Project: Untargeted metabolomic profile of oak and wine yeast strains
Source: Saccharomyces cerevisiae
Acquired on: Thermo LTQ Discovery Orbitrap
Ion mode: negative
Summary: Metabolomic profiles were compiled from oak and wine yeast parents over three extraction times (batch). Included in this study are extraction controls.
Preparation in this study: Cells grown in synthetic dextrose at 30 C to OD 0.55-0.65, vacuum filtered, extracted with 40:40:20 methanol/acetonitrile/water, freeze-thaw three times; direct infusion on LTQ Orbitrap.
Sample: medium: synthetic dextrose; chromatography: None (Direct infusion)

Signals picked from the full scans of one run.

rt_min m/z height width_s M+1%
0.15 59.014 1.9e5 5 -
0.15 297.153 1.6e5 10 -
0.15 312.173 1.3e5 9 -
0.15 488.756 1.1e5 5 -
0.15 81.954 8.0e4 6 -
0.15 269.213 5.6e4 7 -
0.15 117.037 5.3e4 11 -
0.15 370.804 3.3e4 4 -
0.15 83.014 3.2e4 4 -
0.16 232.884 2.1e6 7 -
0.16 96.970 8.7e5 8 -
0.16 234.879 1.1e5 7 -
0.16 374.817 8.1e4 6 -
0.16 195.927 5.2e4 4 -
0.16 72.993 3.9e4 4 -
0.16 205.160 3.1e4 3 -
0.17 113.025 4.5e5 12 -
0.17 132.997 9.3e4 9 -
0.17 224.948 9.3e4 11 -
0.17 281.970 4.1e4 4 -
0.17 504.730 3.5e4 3 -
0.18 194.937 8.0e5 8 -
0.18 111.009 1.0e5 5 -
0.18 221.013 3.6e4 9 -
0.18 316.774 2.2e4 6 -
0.19 254.866 2.1e5 11 -
0.19 285.010 1.5e5 4 -
0.19 434.930 1.4e5 11 -
0.19 379.069 1.1e5 3 -
0.19 206.938 1.0e5 9 -
0.19 272.056 9.6e4 4 -
0.19 390.790 8.1e4 8 -
0.19 156.927 7.4e4 8 -
0.19 404.045 6.7e4 8 -
0.19 363.111 4.7e4 5 -
0.19 571.290 4.0e4 11 -
0.19 412.772 3.5e4 3 -
0.19 775.463 3.0e4 2 -
0.19 277.024 6.3e5 4 -
0.19 128.036 2.5e5 12 -
0.19 314.980 1.6e5 10 -
0.19 134.916 1.6e5 10 -
0.19 118.981 1.1e5 10 -
0.19 495.043 1.1e5 9 -
0.19 450.903 8.6e4 6 -
0.19 254.959 7.8e4 10 -
0.19 125.025 6.6e4 8 -
0.19 393.085 6.1e4 3 -
0.19 148.992 5.9e4 9 -
0.19 340.204 5.3e4 10 -
0.19 406.765 4.9e4 4 -
0.19 284.013 4.2e4 3 -
0.19 129.020 3.5e4 3 -
0.19 229.012 3.5e4 8 -
0.19 316.860 2.9e4 4 -
0.20 277.034 3.9e5 5 10
0.20 132.031 2.2e5 5 -
0.20 270.840 1.4e5 6 -
0.20 85.030 1.3e5 11 -
0.20 108.997 9.3e4 6 -
0.20 326.110 9.0e4 3 -
0.20 168.991 7.9e4 11 -
0.20 118.051 7.6e4 12 -
0.20 280.986 5.7e4 5 -
0.20 215.033 5.3e4 6 -
0.20 472.886 4.4e4 6 -
0.20 428.745 3.9e4 4 -
0.20 115.004 2.3e4 4 -
0.20 66.085 2.3e4 9 -
0.21 292.822 9.5e4 6 -
0.21 335.080 7.9e4 4 -
0.21 485.784 4.8e4 8 -
0.21 173.094 4.4e4 6 -
0.21 354.152 4.3e4 3 -
0.21 265.021 3.0e4 3 -
0.21 79.951 2.7e4 3 -
0.22 146.046 1.3e6 5 4
0.22 102.057 3.3e5 12 -
0.22 174.089 2.1e5 12 -
0.22 184.002 1.8e5 8 -
0.22 321.064 1.2e5 4 -
0.22 303.952 7.1e4 7 -
0.22 205.053 6.7e4 7 -
0.22 280.995 4.6e4 4 -
0.22 319.926 4.4e4 5 -
0.22 232.903 4.4e4 8 -
0.22 302.968 3.4e4 6 -
0.22 352.936 3.0e4 4 -
0.23 367.106 2.8e6 3 12
0.23 145.062 1.0e6 13 5
0.23 366.109 6.3e5 3 -
0.23 307.085 2.2e5 3 -
0.23 247.064 2.2e5 3 -
0.23 131.083 2.0e5 14 -
0.23 127.052 8.2e4 11 -
0.23 555.156 6.9e4 3 -
0.23 246.067 6.8e4 3 -
0.23 139.008 6.5e4 5 -
0.23 154.063 5.6e4 6 -
0.23 157.032 4.0e4 5 -
0.23 306.089 3.9e4 3 -
0.23 212.946 3.6e4 3 -
0.23 321.211 3.3e4 6 -
0.23 266.006 2.3e4 4 -
0.23 187.042 1.3e5 3 -
0.23 283.030 8.6e4 6 -
0.23 228.919 7.2e4 7 -
0.23 277.074 5.4e4 2 -
0.23 361.008 5.1e4 4 -
0.23 244.893 4.4e4 6 -
0.23 308.796 4.0e4 5 -
0.23 314.989 3.4e4 3 -
0.23 517.025 3.4e4 3 -
0.23 341.908 3.3e4 3 -
0.24 325.126 1.8e5 5 -
0.24 161.046 1.8e5 13 -
0.25 359.120 3.8e5 6 19
0.25 143.036 1.4e5 14 -
0.25 336.962 7.7e4 7 -
0.25 104.036 5.4e4 7 -
0.26 153.017 5.9e4 8 -
0.26 216.124 5.4e4 7 -
0.26 183.018 5.3e4 8 -
0.26 115.041 5.3e4 12 -
0.26 425.259 4.4e4 5 -
0.27 174.909 2.7e4 4 -
0.28 195.872 4.8e4 5 -
0.28 290.871 3.7e4 4 -
0.28 179.057 8.4e5 12 6
0.28 156.991 9.5e4 6 -
0.28 141.017 8.8e4 8 -
0.28 158.971 7.6e4 5 -
0.28 330.864 4.7e4 7 -
0.28 268.860 4.3e4 8 -
0.29 76.970 7.8e5 9 -
0.29 252.886 5.2e4 9 -
0.29 317.161 3.8e4 7 -
0.29 77.970 3.5e4 3 -
0.29 78.967 2.6e4 5 -
0.30 195.879 6.8e4 14 -
0.30 240.881 3.4e4 6 -
0.30 368.820 2.8e4 3 -
0.31 281.108 4.3e4 3 -
0.32 112.986 3.3e4 5 -
0.32 101.061 2.4e4 4 -
0.32 94.981 2.4e6 7 -
0.32 238.860 5.2e4 4 -
0.32 290.842 4.9e4 10 -
0.32 235.042 3.0e4 5 -
0.33 288.875 3.2e4 7 -
0.33 75.963 2.8e4 4 -
0.34 270.849 7.5e4 13 -
0.36 150.948 6.4e4 9 -
0.36 311.296 5.2e4 15 -
0.36 154.916 4.4e4 17 -
0.36 129.092 3.4e4 3 -
0.36 344.824 3.3e4 8 -
0.36 236.862 2.4e5 12 -
0.36 157.064 1.6e5 17 -
0.36 198.906 7.6e4 13 -
0.36 232.925 4.1e4 9 -
0.37 173.105 4.7e4 19 -
0.40 220.888 7.3e5 20 -
0.40 222.886 1.4e5 11 -
0.40 115.017 1.3e5 13 -
0.40 196.963 8.3e4 8 -
0.40 238.860 5.2e4 9 -
0.41 94.981 2.5e6 5 -
0.41 116.960 1.8e5 9 -
0.41 342.826 1.6e5 16 -
0.41 138.942 1.6e5 26 -
0.41 320.844 1.1e5 13 -
0.41 132.937 4.0e4 8 -
0.41 699.519 3.9e4 4 -
0.41 336.818 3.7e4 8 -
0.41 196.937 3.5e4 20 -
0.41 276.854 1.2e5 12 -
0.41 783.504 3.4e4 4 -
0.42 254.875 1.7e5 23 -
0.42 318.901 7.8e4 13 -
0.42 358.800 6.3e4 11 -
0.42 269.249 3.5e4 3 -
0.43 76.970 8.3e5 9 -
0.43 60.993 5.5e4 7 -
0.43 188.903 5.1e4 12 -
0.43 195.875 4.8e4 3 -
0.43 376.814 4.0e4 11 -
0.43 195.869 2.7e4 4 -
0.44 279.002 4.7e4 9 -
0.45 230.950 7.7e4 10 -
0.45 354.832 6.0e4 19 -
0.45 159.007 1.3e5 20 -
0.45 308.837 3.6e4 4 -
0.45 173.958 3.5e4 10 -
0.45 298.865 3.3e4 8 -
0.46 160.950 2.0e5 13 -
0.46 211.914 3.5e4 6 -
0.46 360.840 3.2e4 4 -
0.46 156.955 2.9e4 5 -
0.47 308.928 6.0e4 19 -
0.47 348.827 4.5e4 11 -
0.47 262.878 4.0e4 12 -
0.50 66.085 2.6e4 2 -
0.50 248.870 3.8e4 6 -
0.50 356.900 3.5e4 4 -
0.52 263.028 6.9e4 7 -
0.52 322.884 3.5e4 8 -
0.53 195.877 6.7e4 6 -
0.53 181.083 4.3e4 6 -
0.53 216.005 4.1e4 8 -
0.53 783.511 3.4e4 8 -
0.54 252.961 3.2e4 2 -
0.54 219.068 2.9e4 6 -
0.57 59.050 1.4e5 19 -
0.57 250.907 4.7e4 8 -
0.58 195.882 5.9e4 8 -
0.58 232.897 3.8e4 3 -
0.58 360.840 2.8e4 5 -
0.58 212.912 2.0e4 3 -
0.59 317.162 3.5e4 3 -
0.60 76.963 2.1e4 5 -
0.62 699.531 3.9e4 4 -
0.63 197.082 2.5e4 4 -
0.63 381.232 3.9e4 3 -
0.63 328.849 3.2e4 7 -
0.64 59.050 1.2e5 6 -
0.64 78.967 3.9e4 4 -
0.64 198.955 2.7e4 5 -
0.64 295.265 2.5e4 3 -
0.65 199.171 2.7e4 3 -
0.68 173.105 2.8e4 2 -
0.71 360.839 3.8e4 2 -
